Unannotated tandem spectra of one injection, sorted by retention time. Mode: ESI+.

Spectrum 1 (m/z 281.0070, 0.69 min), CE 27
84.0803 | 5
110.0707 | 15
122.0706 | 45
123.0784 | 100
165.0760 | 14

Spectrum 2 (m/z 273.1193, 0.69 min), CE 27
156.0411 | 100
156.1484 | 7
213.1219 | 4

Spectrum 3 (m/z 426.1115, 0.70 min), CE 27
86.0527 | 7
116.0700 | 8
120.0797 | 15
136.0746 | 8
141.9780 | 7
166.0849 | 12
173.0911 | 9
184.0717 | 8
207.0122 | 10
222.9865 | 100
241.9963 | 32
257.9907 | 14
283.8764 | 7
289.0897 | 6
337.3252 | 7
426.1104 | 20

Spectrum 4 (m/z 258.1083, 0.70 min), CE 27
86.0960 | 7
104.1064 | 100
124.9991 | 13
184.0721 | 10
258.1083 | 4

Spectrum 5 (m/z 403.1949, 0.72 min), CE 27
86.0959 | 7
147.0753 | 4
173.0698 | 82
175.0854 | 13
187.0855 | 12
202.0488 | 6
216.1117 | 26
217.0593 | 100
219.0749 | 96
231.0748 | 37
260.1011 | 92
261.1131 | 4
271.0931 | 7
403.1954 | 5

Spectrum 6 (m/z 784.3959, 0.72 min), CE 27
124.9989 | 1
130.1190 | 1
133.0854 | 2
184.0721 | 26
222.9863 | 3
276.9080 | 1
407.7917 | 1
470.3611 | 1
540.2100 | 1
633.2110 | 1
740.4987 | 1
767.7334 | 1
784.3951 | 100

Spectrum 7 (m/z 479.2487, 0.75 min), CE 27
120.0797 | 4
150.8520 | 3
166.9805 | 3
184.0722 | 7
209.7724 | 4
223.1531 | 4
243.9653 | 3
251.1479 | 5
312.0113 | 3
407.1622 | 4
409.0097 | 3
479.2485 | 100

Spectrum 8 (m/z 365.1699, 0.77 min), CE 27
84.0802 | 32
187.7783 | 26
214.0568 | 26
249.1313 | 25
280.7072 | 24
320.6519 | 27
365.1698 | 100

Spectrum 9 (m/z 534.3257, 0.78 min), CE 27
184.0721 | 16
320.2433 | 7
338.2537 | 26
463.2673 | 100
481.2780 | 14

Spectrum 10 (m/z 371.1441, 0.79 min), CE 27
89.0519 | 14
111.0434 | 39
117.9209 | 14
118.0853 | 22
129.0537 | 22
129.0649 | 39
130.0488 | 53
139.8552 | 20
147.0642 | 15
147.0753 | 35
215.7749 | 14
239.2589 | 14
254.1592 | 42
285.0076 | 20
312.2335 | 19
371.1425 | 100

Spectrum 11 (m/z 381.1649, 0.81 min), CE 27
84.0802 | 42
128.9250 | 19
129.0648 | 22
130.0490 | 37
241.8507 | 20
283.3170 | 26
345.1194 | 18
359.8613 | 22
361.7038 | 19
364.0615 | 24
364.2835 | 18
381.1646 | 100

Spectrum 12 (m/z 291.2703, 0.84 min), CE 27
88.0753 | 5
102.0909 | 3
228.2308 | 8
229.2342 | 56
273.1832 | 3
273.2601 | 6
291.2704 | 100

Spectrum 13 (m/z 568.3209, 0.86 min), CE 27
104.1064 | 11
184.0721 | 100
216.0131 | 4

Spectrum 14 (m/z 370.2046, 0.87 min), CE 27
75.9358 | 5
86.0921 | 5
105.0694 | 11
106.0725 | 9
109.1006 | 5
215.9345 | 5
255.2470 | 5
334.3094 | 5
352.3185 | 100
370.2022 | 9

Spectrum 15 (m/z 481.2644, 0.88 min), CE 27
101.0401 | 2
127.0563 | 2
135.9813 | 2
148.8306 | 3
148.8412 | 6
148.8525 | 3
148.8634 | 3
153.2018 | 2
169.0750 | 3
208.2492 | 2
312.0493 | 2
335.2358 | 10
410.2670 | 5
428.2773 | 8
481.2651 | 100

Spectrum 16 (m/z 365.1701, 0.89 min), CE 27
78.0101 | 6
87.8740 | 7
119.0848 | 8
123.0797 | 8
127.9341 | 8
130.9887 | 7
131.1055 | 20
193.1041 | 8
199.0402 | 8
308.2148 | 7
347.3033 | 17
348.2778 | 26
365.1693 | 100

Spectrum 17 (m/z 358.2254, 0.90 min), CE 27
358.1737 | 1
358.2252 | 100

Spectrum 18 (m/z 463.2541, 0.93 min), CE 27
86.0958 | 4
91.0569 | 12
132.1012 | 7
149.0437 | 10
167.0543 | 12
341.0153 | 8
342.0155 | 20
359.0260 | 35
360.0263 | 100
430.0871 | 23
446.2474 | 4
463.2535 | 50

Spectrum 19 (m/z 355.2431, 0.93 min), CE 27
355.2432 | 100

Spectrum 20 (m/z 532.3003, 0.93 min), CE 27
104.1064 | 13
184.0721 | 100
200.0395 | 5
532.2991 | 7

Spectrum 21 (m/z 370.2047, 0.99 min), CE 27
105.0693 | 4
352.3185 | 100

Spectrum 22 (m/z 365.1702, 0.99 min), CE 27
130.0493 | 28
157.1217 | 24
250.2153 | 32
291.1946 | 36
348.2879 | 88
365.1708 | 100

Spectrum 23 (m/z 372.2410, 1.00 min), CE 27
100.0752 | 1
103.0383 | 1
199.1314 | 3
199.1469 | 1
200.1996 | 11
209.1310 | 1
319.2392 | 2
337.2511 | 2
354.2788 | 2
354.3345 | 7
372.2408 | 100

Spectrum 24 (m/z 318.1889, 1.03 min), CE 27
88.0754 | 6
102.0909 | 5
113.0593 | 6
256.2620 | 100
300.2879 | 9

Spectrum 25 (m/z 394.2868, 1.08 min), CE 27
377.2602 | 100

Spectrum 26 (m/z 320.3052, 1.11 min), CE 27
88.0752 | 2
102.0908 | 1
256.2617 | 9
257.2652 | 8
258.2683 | 33
302.2939 | 4
320.3042 | 100

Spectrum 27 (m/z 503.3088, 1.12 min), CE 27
89.1069 | 100

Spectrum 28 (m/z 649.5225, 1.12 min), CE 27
274.2722 | 100

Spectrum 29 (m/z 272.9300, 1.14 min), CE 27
88.0752 | 91
90.9761 | 26
212.2359 | 100
213.2396 | 24
218.1743 | 18
231.2500 | 37
254.2465 | 57
255.2488 | 19

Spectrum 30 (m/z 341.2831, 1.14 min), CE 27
83.0487 | 4
101.0591 | 7
107.0486 | 18
119.0696 | 5
149.0589 | 19
163.1109 | 12
267.1210 | 60
323.1831 | 7
341.2835 | 100

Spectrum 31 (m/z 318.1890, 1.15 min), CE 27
88.0754 | 6
102.0910 | 5
256.2621 | 100
300.2881 | 8

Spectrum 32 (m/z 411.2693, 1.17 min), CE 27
88.8622 | 1
277.1177 | 1
301.9487 | 1
338.3746 | 1
405.6934 | 1
411.2689 | 100

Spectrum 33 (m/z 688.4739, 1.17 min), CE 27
274.2722 | 100

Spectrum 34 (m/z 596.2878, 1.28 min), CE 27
81.0695 | 4
95.0851 | 6
109.1007 | 5
335.2559 | 30
336.2592 | 100

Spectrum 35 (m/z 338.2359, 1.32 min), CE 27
222.1837 | 1
240.1943 | 1
320.2561 | 3
338.2360 | 100

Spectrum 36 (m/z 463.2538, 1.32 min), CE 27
91.0569 | 14
149.0439 | 11
167.0545 | 12
341.0156 | 6
342.0156 | 16
359.0259 | 35
360.0264 | 100
378.2289 | 4
430.0862 | 22
463.2539 | 81

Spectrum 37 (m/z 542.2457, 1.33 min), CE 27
120.9654 | 15
207.9967 | 100
230.2462 | 9
335.2556 | 30
455.2144 | 9

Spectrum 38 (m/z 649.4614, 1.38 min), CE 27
335.2169 | 53
337.2326 | 100

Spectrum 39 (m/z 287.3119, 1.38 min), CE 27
121.1006 | 3
139.1108 | 5
185.1161 | 3
203.1264 | 9
212.2358 | 2
213.2396 | 5
230.2463 | 12
231.2498 | 44
287.3119 | 100

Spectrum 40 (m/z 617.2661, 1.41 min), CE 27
265.0067 | 8
283.0170 | 100
335.2559 | 25
437.2039 | 14
617.2662 | 20

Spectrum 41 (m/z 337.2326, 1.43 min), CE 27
337.1849 | 1
337.1944 | 1
337.2328 | 100
337.2809 | 1

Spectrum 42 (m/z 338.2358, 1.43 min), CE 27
320.2565 | 3
338.2361 | 100

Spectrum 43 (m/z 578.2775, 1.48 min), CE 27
89.0593 | 42
133.0851 | 36
143.1281 | 24
155.0094 | 100
184.0721 | 73
202.1665 | 26
232.2377 | 31
244.2121 | 28
261.2185 | 40
262.2227 | 80
266.2805 | 24
335.2559 | 95
336.2590 | 78
408.0549 | 28
408.0900 | 32
548.2349 | 30

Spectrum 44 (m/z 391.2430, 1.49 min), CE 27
149.0226 | 2
285.2963 | 2
317.2065 | 1
329.3229 | 1
391.2427 | 100

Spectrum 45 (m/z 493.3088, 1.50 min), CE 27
184.0721 | 100
185.0756 | 26

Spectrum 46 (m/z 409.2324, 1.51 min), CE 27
129.0651 | 18
130.0490 | 33
147.0753 | 18
148.8239 | 4
148.8345 | 5
148.8458 | 9
148.8564 | 5
263.2355 | 5
308.1946 | 100
321.1650 | 26
374.2413 | 79
392.2516 | 94

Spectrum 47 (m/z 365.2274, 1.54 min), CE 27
80.9429 | 4
84.9653 | 4
96.8765 | 3
107.0697 | 4
130.0617 | 3
148.8136 | 4
148.8243 | 4
148.8336 | 6
148.8449 | 11
148.8547 | 7
148.8653 | 4
169.0568 | 6
239.1239 | 11
304.7067 | 4
324.2856 | 4
337.9742 | 4
342.3481 | 4
343.8546 | 4
365.2259 | 100

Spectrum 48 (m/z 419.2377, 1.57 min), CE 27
78.8718 | 1
118.0851 | 1
163.1104 | 1
256.7208 | 1
358.9086 | 1
388.9736 | 1
408.9426 | 1
419.2377 | 100

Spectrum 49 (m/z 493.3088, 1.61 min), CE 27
104.1065 | 12
184.0721 | 100
185.0757 | 26
475.2973 | 4
493.3090 | 6

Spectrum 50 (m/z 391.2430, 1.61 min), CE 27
149.0221 | 1
284.2926 | 1
285.2961 | 2
329.3231 | 1
391.2429 | 100

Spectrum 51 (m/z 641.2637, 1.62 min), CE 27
286.9883 | 100
304.9983 | 6
461.2012 | 10
641.2632 | 45

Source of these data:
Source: Helicoverpa armigera
Acquired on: Thermo Fusion Tribrid Orbitrap
Material: whole larvae
Treatment: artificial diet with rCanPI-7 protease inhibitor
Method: positive mode
Time: early response (0.5-6 h)
Medium: artificial diet
Sample: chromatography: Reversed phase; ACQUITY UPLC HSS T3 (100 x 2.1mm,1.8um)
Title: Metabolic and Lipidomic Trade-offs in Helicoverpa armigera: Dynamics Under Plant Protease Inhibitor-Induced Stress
